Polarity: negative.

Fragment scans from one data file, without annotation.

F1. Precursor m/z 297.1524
297.1552, int 100.0; 183.0093, int 15.7; 184.0166, int 4.4; 197.0245, int 1.1; 198.0360, int 0.9

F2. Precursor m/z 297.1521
297.1526, int 100.0; 183.0111, int 16.2; 184.0184, int 3.8; 197.0263, int 1.0; 198.0320, int 0.9

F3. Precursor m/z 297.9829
61.9855, int 100.0; 154.0248, int 54.2; 59.0109, int 50.7; 138.9971, int 29.6; 197.0244, int 28.9;
41.9955, int 25.3; 165.0095, int 16.9; 80.9642, int 12.7; 122.0042, int 12.7; 150.0099, int 12.7;
172.1149, int 12.7; 176.0299, int 12.7; 184.0109, int 12.7; 265.9805, int 12.7; 96.9572, int 8.5;
100.0358, int 8.5; 131.0664, int 8.5; 136.8879, int 8.5

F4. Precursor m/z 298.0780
176.0300, int 100.0; 220.0208, int 34.3; 61.9855, int 26.4; 59.0088, int 6.4

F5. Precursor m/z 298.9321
223.0300, int 100.0; 59.0110, int 15.0; 96.9560, int 15.0; 68.9929, int 6.4; 98.9555, int 6.4;
91.0156, int 4.3; 112.9788, int 4.3; 119.0287, int 4.3; 149.0048, int 4.3; 158.9301, int 4.3;
218.8965, int 4.3; 266.9749, int 4.3

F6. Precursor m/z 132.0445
46.9940, int 100.0; 61.9856, int 66.7; 41.9993, int 33.3; 58.9917, int 33.3; 59.0100, int 33.3;
69.9965, int 33.3

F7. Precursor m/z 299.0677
223.0264, int 100.0; 59.0111, int 9.0; 91.0185, int 6.1; 280.9002, int 4.4

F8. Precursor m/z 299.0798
223.0276, int 100.0; 59.0109, int 8.3; 91.0194, int 4.4

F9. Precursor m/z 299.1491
223.0264, int 100.0; 59.0122, int 19.6; 129.0174, int 11.1; 61.9857, int 8.3; 74.9903, int 5.5;
91.0158, int 5.5; 112.9343, int 5.5; 125.0343, int 5.5; 149.0052, int 5.5; 282.9874, int 5.5

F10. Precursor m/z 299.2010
282.9931, int 100.0; 223.0273, int 83.0; 150.9873, int 41.0; 266.9651, int 28.9; 149.0113, int 20.3;
59.0119, int 16.0; 208.9767, int 15.3; 91.0193, int 10.5; 134.9543, int 6.9; 239.2008, int 5.5;
264.9790, int 5.5; 227.1952, int 4.1; 253.2473, int 4.1; 281.0070, int 4.1; 284.0018, int 4.1

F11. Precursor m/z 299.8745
126.9002, int 100.0; 224.0247, int 14.5

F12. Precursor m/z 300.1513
224.0281, int 100.0; 223.0275, int 17.7; 61.9843, int 14.0; 59.0109, int 10.3; 283.9997, int 8.3;
91.0194, int 6.2; 129.0631, int 6.2; 136.9289, int 6.2; 41.9946, int 4.1; 74.9876, int 4.1;
76.9662, int 4.1; 87.0063, int 4.1; 126.8966, int 4.1; 150.0099, int 4.1; 154.9437, int 4.1;
256.0910, int 4.1; 267.9611, int 4.1; 267.9818, int 4.1

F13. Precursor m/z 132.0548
88.0368, int 100.0; 90.0385, int 44.4; 41.0014, int 14.9; 88.0447, int 14.9; 89.0308, int 14.9

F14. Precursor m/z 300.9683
42.9971, int 100.0; 282.9585, int 64.0; 59.0110, int 11.5; 225.0250, int 4.0; 238.9477, int 4.0;
258.9260, int 4.0

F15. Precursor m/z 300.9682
42.9971, int 100.0; 282.9585, int 64.0; 59.0110, int 11.5; 225.0250, int 4.0; 238.9477, int 4.0;
258.9260, int 4.0

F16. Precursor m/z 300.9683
42.9971, int 100.0; 282.9585, int 64.0; 59.0110, int 11.5; 225.0250, int 4.0; 238.9477, int 4.0;
258.9260, int 4.0

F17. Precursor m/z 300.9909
225.0252, int 100.0; 139.0007, int 57.0; 59.0110, int 51.6; 241.2152, int 28.1; 282.9776, int 28.1;
134.9842, int 21.1; 300.9894, int 21.1; 61.9845, int 14.1; 117.0184, int 14.1; 158.9091, int 14.1;
233.0081, int 14.1; 255.2280, int 14.1; 282.9540, int 14.1; 42.9953, int 7.0; 91.0156, int 7.0;
124.0133, int 7.0; 167.8697, int 7.0; 200.9574, int 7.0

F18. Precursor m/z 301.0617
225.0187, int 100.0; 59.0099, int 49.3; 241.2172, int 42.1; 128.0675, int 25.7; 61.9856, int 17.1;
158.9072, int 17.1; 255.2278, int 17.1; 46.9939, int 8.6; 134.0273, int 8.6; 134.9808, int 8.6;
220.8813, int 8.6; 239.0843, int 8.6

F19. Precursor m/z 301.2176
223.0214, int 100.0; 301.2177, int 92.3; 225.0248, int 30.4; 282.9936, int 24.9; 59.0120, int 24.1;
284.9867, int 18.0; 241.2148, int 15.8; 255.2320, int 12.4; 149.0047, int 11.7; 135.0410, int 7.0;
42.9970, int 4.7; 44.9939, int 4.7; 61.9843, int 4.7; 78.9582, int 4.7; 134.0255, int 4.7;
210.9674, int 4.7; 224.0220, int 4.7; 224.0388, int 4.7

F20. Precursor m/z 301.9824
87.9681, int 100.0; 70.9432, int 62.8; 89.9650, int 62.8; 164.0663, int 62.8; 61.9854, int 31.9;
103.0555, int 31.9; 106.9180, int 31.9; 134.0416, int 31.9; 45.9903, int 15.9; 59.0098, int 15.9;
72.9376, int 15.9; 125.9406, int 15.9; 147.0364, int 15.9; 206.0725, int 15.9; 242.2178, int 15.9

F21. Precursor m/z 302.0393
61.9868, int 100.0; 59.0100, int 70.6; 190.0341, int 70.6; 80.9595, int 52.9; 173.0316, int 52.9;
160.0361, int 35.3; 186.0268, int 35.3; 226.0179, int 35.3; 256.2402, int 35.3; 89.0217, int 17.7;
96.9576, int 17.7; 109.9853, int 17.7; 147.0269, int 17.7; 150.0311, int 17.7; 187.9492, int 17.7;
226.0305, int 17.7; 240.0947, int 17.7; 242.2168, int 17.7

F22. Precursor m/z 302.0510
78.9557, int 100.0; 42.9979, int 73.7; 283.9574, int 60.0; 59.0098, int 31.6; 110.0202, int 13.7;
205.9801, int 13.7; 42.0010, int 9.5; 61.9866, int 9.5; 96.9656, int 9.5; 128.0372, int 9.5;
230.0106, int 9.5; 230.0276, int 9.5; 239.9526, int 9.5; 242.2160, int 9.5; 259.9133, int 9.5;
42.0064, int 4.2; 45.9913, int 4.2; 60.0110, int 4.2

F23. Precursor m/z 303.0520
43.0164, int 100.0; 59.0110, int 100.0; 71.0095, int 100.0; 89.0374, int 100.0; 115.0025, int 100.0;
145.0547, int 100.0; 75.0193, int 50.7; 129.0123, int 50.7; 135.0232, int 50.7

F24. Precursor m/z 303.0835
147.0420, int 100.0; 165.0549, int 90.1; 125.0325, int 52.8; 103.0515, int 12.5; 44.9959, int 12.3;
72.9905, int 9.4; 119.0457, int 9.0; 61.9878, int 7.2

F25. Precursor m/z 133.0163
59.0110, int 100.0; 73.0264, int 62.0; 100.9332, int 18.0; 99.9222, int 13.7; 100.9275, int 9.1;
115.9130, int 9.1; 42.9952, int 4.6; 43.0164, int 4.6

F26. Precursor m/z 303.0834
147.0420, int 100.0; 165.0549, int 90.1; 125.0325, int 52.8; 103.0515, int 12.5; 44.9959, int 12.3;
72.9905, int 9.4; 119.0457, int 9.0; 61.9878, int 7.2

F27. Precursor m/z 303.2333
303.2348, int 100.0; 61.9855, int 64.8; 59.0109, int 42.7; 225.0227, int 16.9; 284.9702, int 13.3;
45.9894, int 8.9; 205.1915, int 8.9; 71.0106, int 6.7; 283.2627, int 6.7; 286.9916, int 6.7;
83.0465, int 4.4; 223.0277, int 4.4; 225.0100, int 4.4; 259.2419, int 4.4; 268.9406, int 4.4

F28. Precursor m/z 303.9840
146.9737, int 100.0; 177.9824, int 48.1; 159.9735, int 36.0; 189.9930, int 36.0; 84.0096, int 23.9;
88.0354, int 23.9; 105.0133, int 23.9; 119.9796, int 23.9; 130.0165, int 23.9; 130.0261, int 23.9;
130.0469, int 23.9; 154.9491, int 23.9; 207.9946, int 23.9; 61.9833, int 12.1; 100.0064, int 12.1;
111.9996, int 12.1; 112.0100, int 12.1; 159.9895, int 12.1

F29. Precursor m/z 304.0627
111.0266, int 100.0; 61.9846, int 80.2; 41.9966, int 48.7; 110.0206, int 48.7; 112.0163, int 48.7;
141.0363, int 48.7; 153.0310, int 48.7; 201.0631, int 48.7; 59.0079, int 32.4; 42.9963, int 16.2;
82.0259, int 16.2; 92.9223, int 16.2; 96.9604, int 16.2; 97.9548, int 16.2; 123.0187, int 16.2;
135.0268, int 16.2; 152.0243, int 16.2; 152.0381, int 16.2

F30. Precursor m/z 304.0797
180.0626, int 100.0; 61.9855, int 60.1; 135.0298, int 60.1; 222.0737, int 60.1; 80.9164, int 39.9;
241.9544, int 39.9; 116.0007, int 20.2; 159.0293, int 20.2; 163.0351, int 20.2; 244.0628, int 20.2

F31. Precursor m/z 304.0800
61.9844, int 100.0; 125.0339, int 54.4; 45.9904, int 46.1; 147.0434, int 45.3; 148.0489, int 42.7;
165.0529, int 42.7; 126.0368, int 39.9; 166.0529, int 35.8; 59.0098, int 12.5; 103.0513, int 9.1;
104.0550, int 9.1; 72.9892, int 7.3; 119.0455, int 5.5; 120.0487, int 5.5; 138.0164, int 5.5;
138.0246, int 5.5

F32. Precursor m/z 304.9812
146.9722, int 100.0; 120.9730, int 60.9; 160.9673, int 58.7; 208.9876, int 42.4; 131.0105, int 36.0;
178.9837, int 32.5; 105.0206, int 15.9; 101.0010, int 12.8; 105.0120, int 12.8; 113.0028, int 12.8;
190.9828, int 12.8; 94.9770, int 9.5; 162.9850, int 9.5; 224.9705, int 9.5; 42.9971, int 6.3;
59.0143, int 6.3; 85.0119, int 6.3; 154.9494, int 6.3

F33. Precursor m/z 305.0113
88.0355, int 100.0; 146.9721, int 67.6; 160.9725, int 46.5; 208.9874, int 24.3; 59.0110, int 19.5;
101.0023, int 19.5; 120.9714, int 19.5; 42.9971, int 14.6; 113.0027, int 14.6; 131.0425, int 14.6;
178.9797, int 14.6; 226.9527, int 14.6; 41.9947, int 9.7; 61.9845, int 9.7; 94.9782, int 9.7;
105.0133, int 9.7; 131.0136, int 9.7; 160.9066, int 9.7

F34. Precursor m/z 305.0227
59.0110, int 100.0; 141.0127, int 19.7

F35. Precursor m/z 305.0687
78.9558, int 100.0; 59.0121, int 60.0; 128.0309, int 60.0; 208.9935, int 60.0; 226.9548, int 60.0;
74.0201, int 40.0; 120.9729, int 40.0; 143.0424, int 40.0; 146.9738, int 40.0; 160.9101, int 40.0;
286.9134, int 40.0; 58.0247, int 20.0; 61.9822, int 20.0; 88.9831, int 20.0; 131.0408, int 20.0;
146.0415, int 20.0; 153.0688, int 20.0; 158.9071, int 20.0

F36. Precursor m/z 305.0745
88.0380, int 100.0; 223.0656, int 76.1; 59.0088, int 50.7; 102.9972, int 25.3; 160.9047, int 25.3;
201.0824, int 25.3

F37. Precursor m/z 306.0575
61.9854, int 100.0

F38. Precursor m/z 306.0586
61.9856, int 100.0; 153.0273, int 54.4; 183.0382, int 8.0

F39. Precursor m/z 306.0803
128.0310, int 100.0; 161.0438, int 100.0; 59.0110, int 66.4; 188.0546, int 66.4; 86.9999, int 33.6;
102.0527, int 33.6; 144.0612, int 33.6; 170.0435, int 33.6

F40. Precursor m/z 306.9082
78.9557, int 100.0; 245.0036, int 20.6; 59.0099, int 13.7; 96.9656, int 6.9; 146.9720, int 6.9;
158.9176, int 6.9; 178.9120, int 6.9; 234.8639, int 6.9; 288.9010, int 6.9

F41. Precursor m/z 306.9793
133.0123, int 100.0; 115.0008, int 55.3; 71.0118, int 11.4; 59.0120, int 4.3

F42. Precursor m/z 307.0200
146.9790, int 100.0; 59.0100, int 77.5; 89.0216, int 76.7; 115.0207, int 49.2; 122.9781, int 30.0;
161.0456, int 30.0; 172.0951, int 20.0; 176.0340, int 20.0; 190.0339, int 20.0; 217.0325, int 20.0;
44.0095, int 10.0; 68.9977, int 10.0; 114.0207, int 10.0; 115.9917, int 10.0; 130.0775, int 10.0;
130.0871, int 10.0; 218.9985, int 10.0

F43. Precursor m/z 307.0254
96.9670, int 100.0; 78.9558, int 21.4; 133.0140, int 6.9; 234.8727, int 5.1

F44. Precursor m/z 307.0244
125.0341, int 100.0; 225.0441, int 76.1; 80.9606, int 50.7; 59.0089, int 25.3; 124.0352, int 25.3;
125.0419, int 25.3; 288.9945, int 25.3

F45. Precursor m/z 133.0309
73.0265, int 100.0; 42.9953, int 75.0; 59.0121, int 50.0; 89.0164, int 25.0

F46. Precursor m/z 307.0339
214.9830, int 100.0; 89.0203, int 89.0; 217.0016, int 38.1; 143.0024, int 31.0; 59.0089, int 23.2;
44.0113, int 15.5; 307.0318, int 15.5; 41.9956, int 7.7; 128.9790, int 7.7; 140.9778, int 7.7;
192.9852, int 7.7; 198.9498, int 7.7; 200.9734, int 7.7; 217.0926, int 7.7; 240.9648, int 7.7;
242.9945, int 7.7

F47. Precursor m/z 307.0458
61.9856, int 100.0; 135.0299, int 75.6; 94.9223, int 10.8; 59.0078, int 8.2; 72.9378, int 8.2

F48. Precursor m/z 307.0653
195.0486, int 100.0; 180.0249, int 8.1; 124.0507, int 5.4

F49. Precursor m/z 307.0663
195.0511, int 100.0; 152.0434, int 11.0; 59.0101, int 8.4; 180.0273, int 8.4; 61.9869, int 5.6

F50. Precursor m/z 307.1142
105.0148, int 100.0; 88.0368, int 32.1; 201.0846, int 29.0; 115.0823, int 23.4; 75.0047, int 7.6;
44.9940, int 4.2; 59.0089, int 4.2; 159.0753, int 4.2

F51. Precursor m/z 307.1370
199.1670, int 100.0; 307.1415, int 96.9; 81.9506, int 41.7; 305.2193, int 32.2; 59.0120, int 24.9;
79.9549, int 24.9; 61.9855, int 19.9; 105.9859, int 15.1; 126.9045, int 15.1; 59.9968, int 10.1;
80.9630, int 10.1; 96.9545, int 10.1; 82.9545, int 5.0; 85.0220, int 5.0; 95.9486, int 5.0;
101.0571, int 5.0; 115.0685, int 5.0; 143.0624, int 5.0

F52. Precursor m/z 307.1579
81.9495, int 100.0; 199.1693, int 83.9; 79.9550, int 64.5; 59.0099, int 58.9; 61.9845, int 39.4;
96.9560, int 39.4; 85.0247, int 30.0; 305.2247, int 30.0; 80.9631, int 20.0; 101.0615, int 20.0;
270.9210, int 20.0; 288.9252, int 20.0; 68.9918, int 10.0; 101.0206, int 10.0; 117.0260, int 10.0;
126.9000, int 10.0; 163.0171, int 10.0; 169.0460, int 10.0

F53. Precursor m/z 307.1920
205.1590, int 100.0; 61.9853, int 7.3; 213.1818, int 6.9; 133.0622, int 4.4

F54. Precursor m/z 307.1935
96.9558, int 100.0; 307.1905, int 39.6; 293.1778, int 17.1; 161.0237, int 13.7; 59.0119, int 10.3;
79.9536, int 6.8; 126.8981, int 6.8; 126.9076, int 6.8

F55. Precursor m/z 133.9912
80.9620, int 100.0; 79.9552, int 41.3

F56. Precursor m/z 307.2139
205.1590, int 100.0; 61.9853, int 7.3; 213.1818, int 6.9; 133.0622, int 4.4

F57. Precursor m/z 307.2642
61.9867, int 100.0; 307.2677, int 74.8; 59.0078, int 49.7; 85.0248, int 25.2; 96.9533, int 25.2;
126.8969, int 25.2; 149.0358, int 25.2; 236.0851, int 25.2

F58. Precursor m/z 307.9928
46.9929, int 100.0; 134.0240, int 78.8; 128.0309, int 73.7; 61.9866, int 15.0; 116.0686, int 15.0;
154.9404, int 15.0; 41.9947, int 7.5; 59.0131, int 7.5; 72.0049, int 7.5; 136.9307, int 7.5;
159.0291, int 7.5; 160.0374, int 7.5; 172.9480, int 7.5; 246.0016, int 7.5

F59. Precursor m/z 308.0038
160.0378, int 100.0; 116.0507, int 51.6; 159.0312, int 18.7; 289.9925, int 14.0; 131.0378, int 9.3;
289.9830, int 9.3; 132.0387, int 4.7

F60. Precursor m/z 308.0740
114.9994, int 100.0; 83.0594, int 66.7; 95.0575, int 66.7; 132.0271, int 66.7; 133.0026, int 66.7;
134.0142, int 66.7; 70.9906, int 33.3; 72.0025, int 33.3; 78.9545, int 33.3; 88.0367, int 33.3;
116.0036, int 33.3; 133.0285, int 33.3; 174.0327, int 33.3; 175.0485, int 33.3; 218.8507, int 33.3;
236.8656, int 33.3
